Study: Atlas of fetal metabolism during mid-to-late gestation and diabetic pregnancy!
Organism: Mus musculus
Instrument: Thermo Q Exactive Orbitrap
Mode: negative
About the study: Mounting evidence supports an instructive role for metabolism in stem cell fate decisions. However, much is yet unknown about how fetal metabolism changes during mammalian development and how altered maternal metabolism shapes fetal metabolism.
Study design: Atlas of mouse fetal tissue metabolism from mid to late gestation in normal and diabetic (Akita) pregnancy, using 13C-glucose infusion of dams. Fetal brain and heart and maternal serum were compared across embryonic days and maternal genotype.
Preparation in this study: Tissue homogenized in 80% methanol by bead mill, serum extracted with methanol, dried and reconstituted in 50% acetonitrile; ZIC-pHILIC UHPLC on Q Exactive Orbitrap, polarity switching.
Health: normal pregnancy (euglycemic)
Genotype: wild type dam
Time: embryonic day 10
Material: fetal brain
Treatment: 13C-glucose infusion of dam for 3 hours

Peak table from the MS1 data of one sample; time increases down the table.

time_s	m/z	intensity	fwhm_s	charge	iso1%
1398	184.9369	5.0e4	31	-	-
1398	166.0592	1.1e4	162	-	-
1401	343.0626	3.5e4	70	-	-
1401	184.9868	3.4e4	99	-	-
1401	94.9892	2.6e4	109	-	-
1401	398.8719	2.1e4	95	-	-
1401	127.9468	1.6e4	73	-	-
1401	126.9036	1.1e4	129	-	-
1401	321.8944	9.4e3	96	-	-
1404	182.9546	8.1e4	173	-	-
1404	184.9888	3.2e4	35	-	-
1404	182.9412	1.7e4	39	-	-
1408	182.8952	7.7e4	35	-	-
1408	185.0250	3.8e4	22	-	-
1408	116.9330	2.5e4	140	-	-
1408	335.9013	1.8e4	183	-	-
1408	165.9964	1.6e4	55	-	-
1412	358.8796	2.7e4	183	-	-
1412	183.0009	1.8e4	32	-	-
1412	167.0525	1.3e4	76	-	-
1412	376.8900	1.0e4	110	-	-
1412	133.0129	9.6e3	68	-	-
1415	336.8977	6.7e4	190	1	26
1415	396.0247	3.5e4	141	-	-
1415	414.8746	1.1e4	86	-	-
1419	184.9511	2.5e4	118	-	-
1419	187.0599	9.0e3	78	-	-
1422	114.9349	5.2e4	107	-	-
1422	306.0758	1.2e4	101	-	-
1422	88.9866	9.1e3	42	-	-
1422	77.9682	8.8e3	88	-	-
1426	184.9369	6.0e4	50	-	-
1426	166.0457	1.2e4	94	-	-
1430	183.0266	7.2e4	29	-	-
1430	139.9367	3.6e4	141	-	-
1430	79.9555	2.1e4	18	-	-
1430	141.9364	1.0e4	126	-	-
1430	374.0429	9.5e3	166	-	-
1433	95.0038	2.3e4	50	-	-
1433	186.9324	2.2e4	158	-	-
1433	398.0200	1.6e4	123	-	-
1433	381.9042	9.7e3	148	-	-
1433	312.9922	9.4e3	57	-	-
1433	124.0060	9.0e3	133	-	-
1437	182.8983	1.0e5	91	-	-
1437	184.8945	3.3e4	79	-	-
1437	440.8712	2.1e4	170	-	-
1437	165.9972	1.9e4	101	-	-
1437	109.9405	1.1e4	155	-	-
1437	257.2387	1.0e4	33	-	-
1440	439.8746	1.0e4	155	-	-
1444	267.1596	1.0e4	166	-	-
1448	137.9392	2.5e5	141	1	3
1448	184.9668	6.2e4	39	-	-
1448	107.0488	9.8e3	176	-	-
1451	182.9547	8.2e4	87	-	-
1451	184.9514	2.6e4	138	-	-
1451	166.0760	1.9e4	106	-	-
1451	169.0860	1.4e4	178	-	-
1451	100.0211	8.8e3	262	-	-
1455	200.9108	1.0e4	170	-	-
1458	184.9533	1.8e4	33	-	-
1462	380.9047	3.0e4	162	-	-
1462	95.0037	2.2e4	123	-	-
1466	184.9369	4.9e4	87	-	-
1466	379.9081	1.8e4	145	-	-
1466	94.9554	1.5e4	58	-	-
1466	169.0855	1.2e4	18	-	-
1466	480.8636	1.0e4	198	-	-
1466	277.1834	9.9e3	149	-	-
1469	402.8864	1.5e4	191	-	-
1469	109.0029	1.5e4	47	-	-
1473	184.9892	2.5e4	22	-	-
1473	182.9814	2.3e4	18	-	-
1473	166.0778	1.5e4	18	-	-
1477	184.9668	5.9e4	40	-	-
1477	94.9694	2.3e4	58	-	-
1477	166.0301	1.9e4	36	-	-
1477	263.9464	1.1e4	133	-	-
1477	167.0812	1.0e4	80	-	-
1477	83.0236	9.7e3	29	-	-
1480	182.9872	8.0e4	36	-	-
1480	182.9298	3.8e4	87	-	-
1484	144.9660	9.4e3	97	-	-
1484	163.0601	9.1e3	187	-	-
1488	163.9862	2.5e4	201	-	-
1491	182.9396	2.6e4	18	-	-
1491	200.9502	1.2e4	268	-	-
1495	241.9643	1.8e4	148	-	-
1495	167.0525	1.5e4	73	-	-
1495	99.0063	8.9e3	163	-	-
1502	424.9116	8.9e3	123	-	-
1506	94.9915	4.1e4	29	-	-
1510	241.0713	1.0e4	191	-	-
1513	182.9791	2.8e4	51	-	-
1513	301.9309	1.4e4	208	-	-
1513	184.9482	1.1e4	87	-	-
1517	183.0312	5.2e4	33	-	-
1517	184.9684	1.9e4	40	-	-
1517	169.1219	1.1e4	148	-	-
1521	182.9468	2.4e4	76	-	-
1524	182.9869	7.0e4	25	-	-
1524	184.9942	1.1e4	222	-	-
1524	95.9843	8.9e3	76	-	-
1528	182.9363	1.1e5	98	-	-
1528	94.9691	1.8e4	62	-	-
1528	196.0966	8.8e3	202	-	-
1531	184.9321	3.5e4	40	-	-
1531	166.0305	2.5e4	75	-	-
1531	167.0524	1.9e4	29	-	-
1531	163.0753	9.5e3	79	-	-
1535	184.9859	3.0e4	36	-	-
1546	182.8963	1.1e5	73	-	-
1546	184.8922	3.7e4	87	-	-
1546	165.9955	2.1e4	61	-	-
1546	106.0396	1.3e4	25	-	-
1549	166.0458	1.6e4	130	-	-
1549	167.0524	1.4e4	22	-	-
1557	420.1684	8.8e3	75	-	-
1560	184.9276	1.1e4	79	-	-
1564	183.0293	1.1e5	18	-	-
1567	94.9694	1.4e4	25	-	-
1571	182.9373	9.1e4	28	-	-
1571	166.0457	1.9e4	28	-	-
1571	109.0029	1.1e4	36	-	-
1574	184.9523	2.6e4	101	-	-
1574	201.1121	9.4e3	32	-	-
1578	182.9279	2.2e4	46	-	-
1578	167.0525	1.8e4	28	-	-
1581	183.0277	1.1e5	28	-	-
1581	185.0265	3.9e4	159	-	-
1581	166.1093	2.6e4	71	-	-
1588	94.9916	2.8e4	42	-	-
1592	166.0458	1.8e4	105	-	-
1592	126.0295	1.1e4	86	-	-
1592	111.0074	9.4e3	102	-	-
1596	167.0525	1.8e4	42	-	-
1602	244.1182	9.0e3	74	-	-
1606	182.9873	7.8e4	14	-	-
1609	182.9550	8.5e4	180	-	-
1613	182.9381	7.9e4	24	-	-
1617	166.0754	2.3e4	77	-	-
1620	182.8979	1.1e5	35	-	-
1620	182.9982	3.0e4	42	-	-
1620	182.9813	2.2e4	38	-	-
1620	106.0396	1.4e4	67	-	-
1634	182.9351	1.1e5	45	-	-
1634	166.0291	2.6e4	45	-	-
1634	184.9532	2.4e4	87	-	-
1644	167.0525	1.6e4	31	-	-
1644	265.0855	8.9e3	38	-	-
1651	184.9369	2.3e4	52	-	-
1665	183.0267	8.1e4	31	-	-
